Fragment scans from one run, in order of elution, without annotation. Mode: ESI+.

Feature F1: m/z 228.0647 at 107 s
- s, above 40% of base peak: 143.071 158.094
- m, 10-40%: 130.063 144.079 146.059 154.062 156.077 157.086 168.080
- w, below 10%: 91.053 158.023 167.068 172.074 175.035 188.068 212.035

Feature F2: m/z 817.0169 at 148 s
- s, above 40% of base peak: 419.003 421.000
- m, 10-40%: 221.017 238.983 420.006 422.003 422.998
- w, below 10%: 240.980

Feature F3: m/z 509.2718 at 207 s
- s, above 40% of base peak: 509.271
- m, 10-40%: 120.079 136.074 310.113 359.185 375.177 377.194 393.190 507.309
- w, below 10%: 82.064 126.090 129.100 130.066 182.119 309.137 341.170 394.189 507.235

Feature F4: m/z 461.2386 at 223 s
- s, above 40% of base peak: 180.100
- m, 10-40%: 157.059 181.104
- w, below 10%: 126.089 168.100 336.152

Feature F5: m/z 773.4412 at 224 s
- s, above 40% of base peak: 244.093 357.177 428.215 511.251 624.338
- m, 10-40%: 187.142 216.098 226.079 286.175 329.179 358.179 440.208 512.240 529.262 596.344 625.332 642.350 773.434

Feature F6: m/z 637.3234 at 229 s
- s, above 40% of base peak: 344.172 637.323
- m, 10-40%: 343.165 345.176 469.256 512.239
- w, below 10%: 470.259

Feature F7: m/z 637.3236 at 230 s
- s, above 40% of base peak: 344.172 637.322
- m, 10-40%: 343.164 345.178 469.259 512.235 633.843 634.338
- w, below 10%: 180.100 343.121 346.178 470.264 510.227 513.240 635.311

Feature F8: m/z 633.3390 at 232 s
- s, above 40% of base peak: 633.337
- m, 10-40%: 630.343
- w, below 10%: 89.061 120.079 128.070 130.085 133.081 137.053 180.102 249.161 287.146 305.162 343.165 344.174 513.242 515.093 630.830 631.341

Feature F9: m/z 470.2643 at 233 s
- s, above 40% of base peak: 345.180
- m, 10-40%: 156.075 166.084 285.158 344.172 346.182 470.264
- w, below 10%: 110.070 126.090 180.101 347.180

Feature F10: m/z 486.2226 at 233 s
- s, above 40% of base peak: 168.063 182.081 345.144 349.138 484.298
- m, 10-40%: 108.042 110.070 124.073 138.090 156.074 180.101 289.116 304.118 346.149 350.142
- w, below 10%: 286.104 332.114 438.289

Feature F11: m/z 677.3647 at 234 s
- s, above 40% of base peak: 677.365
- m, 10-40%: 180.099 343.160 377.137 674.852
- w, below 10%: 89.057 217.079 312.156 321.181 674.350 675.356

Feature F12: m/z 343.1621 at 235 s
- s, above 40% of base peak: 343.163
- w, below 10%: 315.165

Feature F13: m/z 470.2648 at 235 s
- s, above 40% of base peak: 345.180 470.264
- m, 10-40%: 166.085 346.183
- w, below 10%: 126.090 156.075 180.100 344.173

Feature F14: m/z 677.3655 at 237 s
- s, above 40% of base peak: 677.365
- m, 10-40%: 133.085 180.099 674.365 674.852
- w, below 10%: 89.058 110.069 168.099 177.110 243.128 263.142 675.355

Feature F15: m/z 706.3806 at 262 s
- s, above 40% of base peak: 706.381
- m, 10-40%: 581.295 582.302
- w, below 10%: 126.090 129.103 159.090 180.101 289.118 299.127 343.165 344.175 379.168 439.185 454.200 456.210 644.012 703.393 704.376

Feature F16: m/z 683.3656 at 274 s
- s, above 40% of base peak: 266.101
- m, 10-40%: 194.116 204.100 267.104 303.169 304.173 319.201 391.185
- w, below 10%: 126.089 168.101 192.100 220.095 293.185 320.202 329.185 345.181 392.190 470.267

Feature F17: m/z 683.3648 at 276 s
- s, above 40% of base peak: 194.116 266.101
- m, 10-40%: 192.102 204.101 220.097 267.104 303.170 319.199 391.185
- w, below 10%: 126.088 195.119 205.104 268.113 293.184 304.171 320.203 329.184 596.352

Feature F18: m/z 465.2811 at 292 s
- s, above 40% of base peak: 465.282
- m, 10-40%: 463.263
- w, below 10%: 108.086 143.082 145.097 155.084 157.102 169.097 182.108 185.130 221.152 237.125 253.196 339.132 447.274 448.280 462.260 463.204

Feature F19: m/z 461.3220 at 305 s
- s, above 40% of base peak: 461.324
- m, 10-40%: 459.235
- w, below 10%: 119.084 129.069 145.097 161.095 171.114 193.123 201.125 233.112 235.168 243.130 247.164

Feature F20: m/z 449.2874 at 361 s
- s, above 40% of base peak: 449.287
- m, 10-40%: 131.083 447.272
- w, below 10%: 87.042 107.083 123.116 133.100 135.113 157.099 161.093 173.132 175.114 211.144 269.192 413.297 447.317

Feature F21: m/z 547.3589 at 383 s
- s, above 40% of base peak: 547.359
- m, 10-40%: 545.343
- w, below 10%: 107.084 207.098 281.165 325.201 513.353 528.334 529.348 544.349 545.292

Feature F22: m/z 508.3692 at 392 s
- s, above 40% of base peak: 81.068 125.059 135.116 159.114 171.111 187.146 207.136 452.213 453.256 505.345 506.328
- m, 10-40%: 147.115 199.108 201.121 249.191 289.210 337.211 411.323

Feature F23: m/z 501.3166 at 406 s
- s, above 40% of base peak: 415.249 433.260 499.368 501.317
- m, 10-40%: 282.163 397.241 398.237 403.253 416.255 434.262 451.271 483.305 485.326 498.362 499.308

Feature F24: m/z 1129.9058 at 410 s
- s, above 40% of base peak: 359.293
- m, 10-40%: 341.283 360.297
- w, below 10%: 323.272

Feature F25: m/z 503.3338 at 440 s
- s, above 40% of base peak: 503.333
- m, 10-40%: 501.393
- w, below 10%: 147.113 161.094 183.116 279.156 281.169 487.347 501.314 501.356

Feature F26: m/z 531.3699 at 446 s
- s, above 40% of base peak: 531.370
- m, 10-40%: 529.348
- w, below 10%: 109.101 119.084 131.081 133.100 143.084 281.170 287.205 309.202 479.267 513.354 515.375

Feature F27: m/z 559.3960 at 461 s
- s, above 40% of base peak: 559.395
- m, 10-40%: 557.379
- w, below 10%: 135.113 431.276 543.367 543.405

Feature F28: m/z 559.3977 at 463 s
- s, above 40% of base peak: 559.396
- m, 10-40%: 557.379
- w, below 10%: 143.085 309.195 431.304 541.380 543.408 544.406 556.367 557.454

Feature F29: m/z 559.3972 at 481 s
- s, above 40% of base peak: 559.399
- w, below 10%: 309.210 335.216 337.235 557.323 557.376 557.458

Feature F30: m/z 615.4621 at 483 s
- s, above 40% of base peak: 615.462
- m, 10-40%: 597.455 613.450
- w, below 10%: 207.133 235.131 557.326 581.383 583.395 595.426 612.428

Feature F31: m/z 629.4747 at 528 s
- s, above 40% of base peak: 629.476
- m, 10-40%: 223.062 299.060 355.070 356.065 627.459
- w, below 10%: 73.046 149.043 266.997 281.049 285.008 300.066 341.016 357.069 359.028 371.099 429.095 626.446

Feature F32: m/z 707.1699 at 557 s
- s, above 40% of base peak: 707.171
- w, below 10%: 164.919 224.065 267.002 268.998 281.049 283.048 300.070 301.059 355.068 356.068 357.060 359.045 401.306 431.081

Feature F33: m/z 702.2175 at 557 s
- s, above 40% of base peak: 223.063 341.018 355.069 356.068 429.085
- m, 10-40%: 207.029 267.002 281.048 282.050 284.816 285.013 299.062 300.064 342.020 357.066 359.029 360.022 371.103

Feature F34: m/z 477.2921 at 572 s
- s, above 40% of base peak: 253.041 309.104
- m, 10-40%: 254.045 365.166
- w, below 10%: 91.052 147.117 175.035 184.887 271.050 310.108 363.176 366.173 461.261

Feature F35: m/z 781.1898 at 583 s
- s, above 40% of base peak: 781.189
- w, below 10%: 149.042 223.063 224.063 225.061 281.047 283.046 300.064 342.009 343.012 344.024 355.067 356.072 357.068 358.068 373.106 431.088 779.537

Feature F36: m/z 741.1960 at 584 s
- s, above 40% of base peak: 147.063 149.043 281.051 299.060 341.017 359.027 415.034
- m, 10-40%: 221.084 225.043 239.092 300.063 301.057 326.967 344.976 355.068 360.026 416.036 429.088

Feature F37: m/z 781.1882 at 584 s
- s, above 40% of base peak: 781.190
- w, below 10%: 204.766 300.061 341.019 342.773 355.072 356.065 357.064 361.030 373.101 611.467 612.461

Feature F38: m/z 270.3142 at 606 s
- s, above 40% of base peak: 270.314
- m, 10-40%: 186.220

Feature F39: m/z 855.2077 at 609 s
- s, above 40% of base peak: 855.211
- m, 10-40%: 355.068
- w, below 10%: 216.921 223.061 226.948 281.052 299.068 301.058 341.012 356.070 357.066 358.066 359.029 371.101 372.100 373.099 429.087 431.085

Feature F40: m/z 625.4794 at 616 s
- s, above 40% of base peak: 622.029
- m, 10-40%: 540.006 623.032
- w, below 10%: 393.969 477.989 558.020 625.483

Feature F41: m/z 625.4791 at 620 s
- s, above 40% of base peak: 622.029
- m, 10-40%: 540.007 623.031 625.480
- w, below 10%: 477.990 558.019

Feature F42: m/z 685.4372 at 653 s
- s, above 40% of base peak: 685.437

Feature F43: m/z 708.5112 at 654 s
- s, above 40% of base peak: 551.329 706.149 706.483 706.818
- m, 10-40%: 495.269 552.334 607.390 608.400 663.459 664.465
- w, below 10%: 216.921 218.919 226.949 496.271 665.452 706.555 708.513

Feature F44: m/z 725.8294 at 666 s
- s, above 40% of base peak: 685.437 725.832
- m, 10-40%: 216.919 226.949 686.440
- w, below 10%: 158.966 609.488 687.458

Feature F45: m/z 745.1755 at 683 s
- s, above 40% of base peak: 745.175
- m, 10-40%: 216.922
- w, below 10%: 90.974 206.891 218.922 226.953 467.808 560.527 742.583 742.755 743.424

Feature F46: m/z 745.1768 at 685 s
- s, above 40% of base peak: 745.177
- m, 10-40%: 158.964 216.921 218.920 226.950 703.528
- w, below 10%: 90.975 206.889 336.917

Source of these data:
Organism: Homo sapiens
Instrument: maXis
Study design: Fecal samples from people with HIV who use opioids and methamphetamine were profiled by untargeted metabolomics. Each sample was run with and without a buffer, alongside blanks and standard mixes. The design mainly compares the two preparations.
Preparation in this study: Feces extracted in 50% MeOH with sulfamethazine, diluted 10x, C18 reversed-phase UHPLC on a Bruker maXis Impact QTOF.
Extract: 50% methanol
Material: feces
Method: C18 RP-UHPLC, Bruker maXis Impact
Clinical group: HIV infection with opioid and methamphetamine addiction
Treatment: no buffer
Data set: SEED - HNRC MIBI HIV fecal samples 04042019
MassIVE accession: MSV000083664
